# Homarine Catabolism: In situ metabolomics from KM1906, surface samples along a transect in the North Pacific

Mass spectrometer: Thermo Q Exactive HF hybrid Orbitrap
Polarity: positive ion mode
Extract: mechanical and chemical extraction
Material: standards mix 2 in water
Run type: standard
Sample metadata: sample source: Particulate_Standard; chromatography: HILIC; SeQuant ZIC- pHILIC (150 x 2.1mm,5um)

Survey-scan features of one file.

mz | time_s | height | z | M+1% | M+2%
125.038 | 161 | 1.1e5 | - | - | -
125.062 | 161 | 4.6e4 | - | - | -
374.040 | 161 | 3.6e4 | - | - | -
181.015 | 161 | 3.6e4 | - | - | -
167.154 | 161 | 3.0e4 | - | - | -
291.113 | 162 | 4.2e4 | - | - | -
171.138 | 162 | 3.6e4 | - | - | -
286.070 | 162 | 3.4e4 | - | - | -
96.045 | 163 | 1.2e5 | - | - | -
124.112 | 163 | 3.7e4 | - | - | -
366.373 | 163 | 3.3e4 | - | - | -
89.080 | 163 | 2.9e4 | - | - | -
200.238 | 163 | 2.8e4 | - | - | -
123.117 | 163 | 2.8e4 | - | - | -
108.081 | 164 | 3.9e4 | - | - | -
243.207 | 164 | 3.2e4 | - | - | -
294.952 | 165 | 5.0e4 | - | - | -
216.095 | 165 | 4.7e4 | - | - | -
159.031 | 165 | 4.4e4 | - | - | -
108.045 | 165 | 3.6e4 | - | - | -
119.061 | 166 | 1.1e5 | - | - | -
256.264 | 166 | 1.0e5 | - | - | -
425.267 | 166 | 3.3e4 | - | - | -
141.054 | 166 | 2.9e4 | - | - | -
245.195 | 166 | 2.9e4 | - | - | -
79.042 | 167 | 6.1e4 | - | - | -
227.183 | 167 | 4.5e4 | - | - | -
493.328 | 167 | 3.8e4 | - | - | -
342.108 | 167 | 3.4e4 | - | - | -
229.199 | 167 | 3.2e4 | - | - | -
103.051 | 168 | 3.2e4 | - | - | -
214.180 | 168 | 3.0e4 | - | - | -
84.064 | 169 | 5.5e4 | - | - | -
384.404 | 169 | 4.5e4 | - | - | -
340.349 | 169 | 3.5e4 | - | - | -
159.149 | 169 | 3.4e4 | - | - | -
85.077 | 169 | 3.3e4 | - | - | -
511.180 | 169 | 2.8e4 | - | - | -
247.006 | 170 | 5.9e4 | - | - | -
332.186 | 170 | 3.5e4 | - | - | -
101.072 | 170 | 3.0e4 | - | - | -
97.040 | 172 | 7.0e4 | - | - | -
289.249 | 172 | 6.4e4 | - | - | -
114.559 | 172 | 4.3e4 | - | - | -
218.212 | 172 | 3.3e4 | - | - | -
209.154 | 172 | 3.2e4 | - | - | -
122.027 | 172 | 1.7e5 | - | - | -
241.004 | 172 | 4.5e4 | - | - | -
411.990 | 172 | 4.5e4 | - | - | -
178.123 | 172 | 3.1e4 | - | - | -
111.040 | 173 | 4.9e4 | - | - | -
220.082 | 174 | 3.4e4 | - | - | -
99.056 | 175 | 3.3e4 | - | - | -
195.123 | 176 | 3.2e4 | - | - | -
144.077 | 176 | 3.0e4 | - | - | -
127.050 | 177 | 1.0e5 | - | - | -
180.138 | 177 | 6.9e4 | - | - | -
98.985 | 177 | 6.3e4 | - | - | -
347.103 | 177 | 4.0e4 | - | - | -
198.149 | 177 | 3.8e4 | - | - | -
103.087 | 177 | 3.5e4 | - | - | -
204.087 | 177 | 3.5e4 | - | - | -
112.095 | 177 | 3.1e4 | - | - | -
398.995 | 177 | 2.9e4 | - | - | -
273.254 | 178 | 4.0e4 | - | - | -
85.029 | 179 | 1.2e5 | - | - | -
340.268 | 179 | 7.1e4 | - | - | -
148.097 | 179 | 5.7e4 | - | - | -
204.123 | 179 | 3.8e4 | - | - | -
159.065 | 179 | 3.4e4 | - | - | -
520.356 | 179 | 3.3e4 | - | - | -
186.947 | 180 | 8.2e4 | - | - | -
158.118 | 180 | 3.9e4 | - | - | -
249.083 | 180 | 3.8e4 | - | - | -
227.176 | 181 | 4.2e4 | - | - | -
167.155 | 181 | 3.5e4 | - | - | -
357.099 | 181 | 5.0e4 | - | - | -
294.207 | 181 | 4.2e4 | - | - | -
176.092 | 182 | 1.1e5 | - | - | -
382.131 | 182 | 5.2e4 | - | - | -
271.275 | 182 | 5.2e4 | - | - | -
127.087 | 182 | 4.9e4 | - | - | -
384.359 | 182 | 4.9e4 | - | - | -
124.112 | 182 | 4.4e4 | - | - | -
211.108 | 182 | 3.8e4 | - | - | -
89.060 | 182 | 3.3e4 | - | - | -
292.014 | 183 | 1.8e5 | - | - | -
399.109 | 183 | 8.5e4 | - | - | -
251.985 | 183 | 4.7e4 | - | - | -
141.139 | 183 | 4.6e4 | - | - | -
394.353 | 183 | 3.9e4 | - | - | -
106.053 | 184 | 5.9e4 | - | - | -
191.111 | 184 | 3.3e4 | - | - | -
475.298 | 185 | 5.8e4 | - | - | -
217.089 | 185 | 5.2e4 | - | - | -
123.682 | 185 | 3.0e4 | - | - | -
89.108 | 186 | 4.5e4 | - | - | -
212.165 | 186 | 3.9e4 | - | - | -
93.045 | 186 | 3.7e4 | - | - | -
174.055 | 187 | 1.4e5 | - | - | -
424.264 | 187 | 9.4e4 | - | - | -
227.212 | 188 | 6.4e4 | - | - | -
192.066 | 188 | 4.4e4 | - | - | -
159.149 | 188 | 4.3e4 | - | - | -
382.131 | 189 | 6.3e4 | - | - | -
360.181 | 189 | 5.5e4 | - | - | -
96.056 | 189 | 4.0e4 | - | - | -
110.060 | 190 | 4.1e4 | - | - | -
459.114 | 191 | 7.2e4 | - | - | -
392.288 | 191 | 6.2e4 | - | - | -
250.094 | 191 | 6.1e4 | - | - | -
401.061 | 192 | 9.3e4 | - | - | -
126.046 | 192 | 8.1e4 | - | - | -
165.568 | 193 | 6.7e4 | - | - | -
84.064 | 193 | 5.3e4 | - | - | -
77.039 | 194 | 6.1e4 | - | - | -
234.185 | 194 | 5.7e4 | - | - | -
94.547 | 194 | 5.0e4 | - | - | -
165.066 | 195 | 1.8e5 | - | - | -
126.044 | 195 | 1.6e5 | - | - | -
156.138 | 195 | 1.6e5 | - | - | -
329.223 | 196 | 6.9e4 | - | - | -
416.103 | 197 | 5.8e4 | - | - | -
150.556 | 198 | 1.5e5 | - | - | -
60.065 | 198 | 1.4e5 | - | - | -
149.601 | 198 | 1.3e5 | - | - | -
581.219 | 198 | 1.1e5 | - | - | -
95.050 | 198 | 9.7e4 | - | - | -
227.289 | 198 | 1.3e5 | - | - | -
125.037 | 199 | 1.3e5 | - | - | -
108.043 | 199 | 1.1e5 | - | - | -
436.343 | 199 | 8.1e4 | - | - | -
135.054 | 200 | 1.2e5 | - | - | -
94.546 | 200 | 8.9e4 | - | - | -
149.941 | 200 | 6.4e4 | - | - | -
150.175 | 201 | 1.4e5 | - | - | -
84.064 | 201 | 6.6e4 | - | - | -
651.160 | 202 | 1.5e5 | - | - | -
171.065 | 202 | 7.5e4 | - | - | -
102.047 | 202 | 6.1e4 | - | - | -
565.174 | 203 | 1.5e5 | - | - | -
92.058 | 203 | 8.6e4 | - | - | -
215.088 | 203 | 7.3e4 | - | - | -
94.041 | 204 | 1.2e5 | - | - | -
99.056 | 204 | 4.9e4 | - | - | -
139.988 | 205 | 8.5e4 | - | - | -
347.103 | 205 | 5.2e4 | - | - | -
81.045 | 206 | 1.7e5 | - | - | -
144.081 | 206 | 1.6e5 | - | - | -
123.092 | 206 | 8.6e4 | - | - | -
248.170 | 206 | 8.5e4 | - | - | -
98.985 | 206 | 7.9e4 | - | - | -
294.952 | 207 | 5.2e4 | - | - | -
575.179 | 208 | 8.2e4 | - | - | -
560.143 | 209 | 1.5e5 | - | - | -
91.030 | 209 | 1.4e5 | - | - | -
125.091 | 209 | 7.4e4 | - | - | -
135.102 | 209 | 4.2e4 | - | - | -
164.136 | 212 | 4.0e4 | - | - | -
503.093 | 213 | 1.6e5 | - | - | -
136.022 | 213 | 9.3e4 | - | - | -
227.287 | 214 | 8.2e4 | - | - | -
85.029 | 214 | 7.3e4 | - | - | -
84.064 | 214 | 5.9e4 | - | - | -
178.986 | 214 | 5.3e4 | - | - | -
88.113 | 215 | 9.0e4 | - | - | -
388.212 | 215 | 6.8e4 | - | - | -
256.061 | 215 | 6.4e4 | - | - | -
420.166 | 215 | 5.0e4 | - | - | -
77.039 | 215 | 4.3e4 | - | - | -
236.113 | 215 | 4.1e4 | - | - | -
128.071 | 215 | 3.5e4 | - | - | -
141.139 | 215 | 2.9e4 | - | - | -
215.034 | 216 | 8.2e4 | - | - | -
177.088 | 216 | 7.2e4 | - | - | -
216.096 | 216 | 3.7e4 | - | - | -
74.061 | 217 | 6.5e4 | - | - | -
174.055 | 217 | 5.4e4 | - | - | -
251.073 | 217 | 4.8e4 | - | - | -
398.994 | 217 | 3.4e4 | - | - | -
753.192 | 218 | 1.5e5 | 1 | 38 | -
463.197 | 218 | 9.5e4 | - | - | -
227.291 | 218 | 6.7e4 | - | - | -
102.128 | 218 | 5.1e4 | - | - | -
356.189 | 218 | 4.5e4 | - | - | -
137.068 | 218 | 4.2e4 | - | - | -
424.264 | 219 | 9.5e4 | - | - | -
154.975 | 219 | 9.1e4 | - | - | -
613.215 | 219 | 7.0e4 | - | - | -
226.053 | 219 | 5.5e4 | - | - | -
66.035 | 219 | 4.5e4 | - | - | -
125.038 | 219 | 1.2e5 | - | - | -
159.031 | 219 | 4.9e4 | - | - | -
286.961 | 219 | 4.9e4 | - | - | -
340.349 | 219 | 3.9e4 | - | - | -
117.055 | 220 | 5.1e4 | - | - | -
67.042 | 220 | 4.8e4 | - | - | -
371.327 | 220 | 4.1e4 | - | - | -
146.060 | 220 | 3.4e4 | - | - | -
405.156 | 221 | 1.4e5 | - | - | -
330.087 | 221 | 8.2e4 | - | - | -
252.321 | 221 | 5.9e4 | - | - | -
492.324 | 222 | 1.2e5 | 1 | 32 | -
384.404 | 222 | 4.5e4 | - | - | -
261.242 | 222 | 4.0e4 | - | - | -
251.901 | 222 | 3.9e4 | - | - | -
313.176 | 222 | 3.4e4 | - | - | -
199.111 | 223 | 6.2e4 | - | - | -
297.041 | 223 | 4.7e4 | - | - | -
209.013 | 223 | 3.3e4 | - | - | -
230.248 | 224 | 1.2e5 | - | - | -
235.068 | 224 | 3.9e4 | - | - | -
103.051 | 224 | 2.8e4 | - | - | -
520.356 | 225 | 4.1e4 | - | - | -
253.152 | 225 | 3.8e4 | - | - | -
420.333 | 225 | 3.4e4 | - | - | -
245.194 | 225 | 3.0e4 | - | - | -
383.400 | 226 | 1.3e5 | - | - | -
114.111 | 226 | 6.0e4 | - | - | -
285.201 | 226 | 4.5e4 | - | - | -
411.990 | 226 | 4.1e4 | - | - | -
217.057 | 226 | 3.7e4 | - | - | -
128.071 | 226 | 3.4e4 | - | - | -
203.184 | 226 | 3.3e4 | - | - | -
153.077 | 226 | 2.9e4 | - | - | -
324.217 | 226 | 2.8e4 | - | - | -
244.084 | 227 | 4.1e4 | - | - | -
89.060 | 227 | 4.0e4 | - | - | -
218.212 | 227 | 3.5e4 | - | - | -
60.058 | 227 | 3.3e4 | - | - | -
366.373 | 227 | 3.2e4 | - | - | -
153.091 | 227 | 2.8e4 | - | - | -
147.081 | 228 | 2.8e4 | - | - | -
118.123 | 229 | 1.6e5 | - | - | -
241.003 | 229 | 4.3e4 | - | - | -
227.290 | 229 | 4.1e4 | - | - | -
138.091 | 229 | 2.9e4 | - | - | -
330.264 | 229 | 2.8e4 | - | - | -
314.147 | 229 | 3.3e4 | - | - | -
186.186 | 229 | 2.9e4 | - | - | -
159.149 | 230 | 2.9e4 | - | - | -
261.243 | 231 | 3.0e4 | - | - | -
286.213 | 234 | 2.7e4 | - | - | -
312.041 | 235 | 1.7e5 | - | - | -
104.037 | 235 | 3.4e4 | - | - | -
196.134 | 235 | 3.3e4 | - | - | -
284.295 | 235 | 3.2e4 | - | - | -
211.170 | 235 | 3.0e4 | - | - | -
357.099 | 236 | 4.5e4 | - | - | -
86.097 | 237 | 5.2e4 | - | - | -
262.144 | 237 | 3.0e4 | - | - | -
399.109 | 240 | 6.9e4 | - | - | -
113.035 | 240 | 6.3e4 | - | - | -
172.884 | 240 | 3.5e4 | - | - | -
273.969 | 240 | 3.3e4 | - | - | -
464.374 | 241 | 3.5e4 | - | - | -
213.090 | 242 | 4.1e4 | - | - | -
313.176 | 243 | 3.1e4 | - | - | -
114.559 | 244 | 4.1e4 | - | - | -
185.059 | 245 | 4.2e4 | - | - | -
193.134 | 245 | 2.8e4 | - | - | -
112.062 | 246 | 1.9e5 | - | - | -
97.040 | 246 | 5.8e4 | - | - | -
96.056 | 246 | 5.6e4 | - | - | -
402.085 | 246 | 4.6e4 | - | - | -
120.056 | 246 | 4.5e4 | - | - | -
85.052 | 246 | 3.7e4 | - | - | -
110.072 | 246 | 3.4e4 | - | - | -
108.081 | 246 | 3.1e4 | - | - | -
140.144 | 247 | 5.0e4 | - | - | -
84.056 | 247 | 3.4e4 | - | - | -
107.061 | 247 | 3.3e4 | - | - | -
84.081 | 247 | 3.0e4 | - | - | -
70.041 | 247 | 2.9e4 | - | - | -
172.123 | 251 | 4.2e4 | - | - | -
125.082 | 251 | 3.4e4 | - | - | -
318.112 | 251 | 3.2e4 | - | - | -
185.165 | 251 | 3.0e4 | - | - | -
176.071 | 251 | 2.9e4 | - | - | -
190.015 | 251 | 1.5e5 | - | - | -
401.004 | 252 | 3.2e4 | - | - | -
229.073 | 253 | 2.9e4 | - | - | -
374.054 | 254 | 3.4e4 | - | - | -
369.135 | 256 | 1.0e5 | - | - | -
182.118 | 256 | 7.3e4 | - | - | -
342.108 | 256 | 4.6e4 | - | - | -
94.547 | 256 | 4.4e4 | - | - | -
379.009 | 256 | 3.8e4 | - | - | -
172.153 | 256 | 3.1e4 | - | - | -
246.243 | 256 | 3.0e4 | - | - | -
439.102 | 257 | 1.0e5 | - | - | -
98.097 | 257 | 5.7e4 | - | - | -
171.065 | 257 | 5.7e4 | - | - | -
379.022 | 257 | 4.8e4 | - | - | -
162.055 | 257 | 4.6e4 | - | - | -
432.388 | 257 | 3.1e4 | - | - | -
85.077 | 257 | 3.0e4 | - | - | -
144.066 | 257 | 3.0e4 | - | - | -
272.055 | 259 | 4.7e4 | - | - | -
273.127 | 260 | 4.2e4 | - | - | -
97.065 | 260 | 3.7e4 | - | - | -
411.990 | 260 | 3.3e4 | - | - | -
337.330 | 260 | 3.3e4 | - | - | -
241.155 | 261 | 1.1e5 | - | - | -
239.149 | 261 | 3.5e4 | - | - | -
128.107 | 261 | 3.3e4 | - | - | -
211.997 | 262 | 1.1e5 | - | - | -
69.045 | 262 | 7.6e4 | - | - | -
139.050 | 262 | 3.7e4 | - | - | -
256.165 | 262 | 3.2e4 | - | - | -
227.201 | 262 | 3.1e4 | - | - | -
62.983 | 262 | 2.8e4 | - | - | -
243.207 | 262 | 2.8e4 | - | - | -
138.049 | 262 | 6.6e4 | - | - | -
84.045 | 264 | 1.7e5 | - | - | -
680.481 | 264 | 5.0e4 | - | - | -
231.029 | 264 | 3.5e4 | - | - | -
479.193 | 265 | 1.9e5 | - | - | -
230.140 | 265 | 9.3e4 | - | - | -
258.207 | 265 | 4.9e4 | - | - | -
198.128 | 265 | 4.2e4 | - | - | -
103.051 | 265 | 3.9e4 | - | - | -
141.139 | 265 | 3.9e4 | - | - | -
461.182 | 265 | 3.7e4 | - | - | -
520.091 | 265 | 3.1e4 | - | - | -
153.091 | 265 | 2.9e4 | - | - | -
187.127 | 265 | 2.8e4 | - | - | -
101.060 | 266 | 4.3e4 | - | - | -
138.066 | 266 | 4.1e4 | - | - | -
481.187 | 266 | 4.1e4 | - | - | -
155.082 | 266 | 3.9e4 | - | - | -
202.144 | 266 | 3.8e4 | - | - | -
241.068 | 266 | 3.1e4 | - | - | -
786.184 | 266 | 3.0e4 | - | - | -
205.086 | 266 | 2.8e4 | - | - | -
564.146 | 267 | 1.6e5 | - | - | -
269.248 | 267 | 5.5e4 | - | - | -
267.875 | 267 | 3.0e4 | - | - | -
377.146 | 268 | 5.6e4 | - | - | -
480.192 | 268 | 4.0e4 | - | - | -
440.105 | 268 | 3.4e4 | - | - | -
230.175 | 268 | 3.3e4 | - | - | -
191.164 | 269 | 3.1e4 | - | - | -
457.112 | 269 | 2.8e4 | - | - | -
60.058 | 271 | 4.6e4 | - | - | -
241.060 | 271 | 4.3e4 | - | - | -
65.027 | 271 | 3.5e4 | - | - | -
138.066 | 271 | 3.3e4 | - | - | -
148.112 | 271 | 3.0e4 | - | - | -
340.349 | 271 | 2.8e4 | - | - | -
119.036 | 273 | 9.3e4 | - | - | -
576.139 | 274 | 9.5e4 | - | - | -
785.182 | 274 | 7.7e4 | - | - | -
436.343 | 274 | 6.4e4 | 1 | 33 | -
591.174 | 274 | 6.2e4 | - | - | -
97.077 | 274 | 6.2e4 | - | - | -
266.968 | 274 | 4.9e4 | - | - | -
209.154 | 274 | 3.7e4 | - | - | -
97.085 | 275 | 3.5e4 | - | - | -
372.078 | 276 | 1.7e5 | - | - | -
371.082 | 276 | 5.9e4 | - | - | -
493.328 | 276 | 3.3e4 | - | - | -
286.213 | 276 | 3.1e4 | - | - | -
107.086 | 276 | 3.0e4 | - | - | -
130.050 | 276 | 2.9e4 | - | - | -
169.122 | 276 | 2.8e4 | - | - | -
129.102 | 277 | 3.4e4 | - | - | -
73.533 | 277 | 3.3e4 | - | - | -
103.051 | 277 | 3.2e4 | - | - | -
540.067 | 277 | 2.8e4 | - | - | -
519.088 | 278 | 9.9e4 | - | - | -
621.149 | 278 | 4.0e4 | - | - | -
708.512 | 279 | 5.4e4 | - | - | -
227.288 | 279 | 4.4e4 | - | - | -
346.082 | 279 | 3.9e4 | - | - | -
198.149 | 279 | 3.2e4 | - | - | -
104.107 | 279 | 3.1e4 | - | - | -
227.201 | 279 | 2.7e4 | - | - | -
68.050 | 280 | 4.5e4 | - | - | -
109.076 | 280 | 3.4e4 | - | - | -
112.051 | 280 | 3.4e4 | - | - | -
90.092 | 281 | 5.9e4 | - | - | -
411.989 | 281 | 4.0e4 | - | - | -
273.254 | 281 | 4.0e4 | - | - | -
663.454 | 281 | 3.8e4 | - | - | -
100.025 | 281 | 3.1e4 | - | - | -
450.056 | 281 | 2.8e4 | - | - | -
267.780 | 281 | 2.8e4 | - | - | -
124.042 | 282 | 8.9e4 | - | - | -
480.196 | 282 | 3.4e4 | - | - | -
482.406 | 282 | 3.0e4 | - | - | -
368.098 | 283 | 4.1e4 | - | - | -
198.128 | 283 | 3.4e4 | - | - | -
158.137 | 283 | 3.3e4 | - | - | -
186.185 | 283 | 3.1e4 | - | - | -
366.373 | 284 | 3.6e4 | - | - | -
125.096 | 284 | 3.4e4 | - | - | -
166.086 | 284 | 3.3e4 | - | - | -
265.104 | 284 | 3.1e4 | - | - | -
219.048 | 284 | 3.1e4 | - | - | -
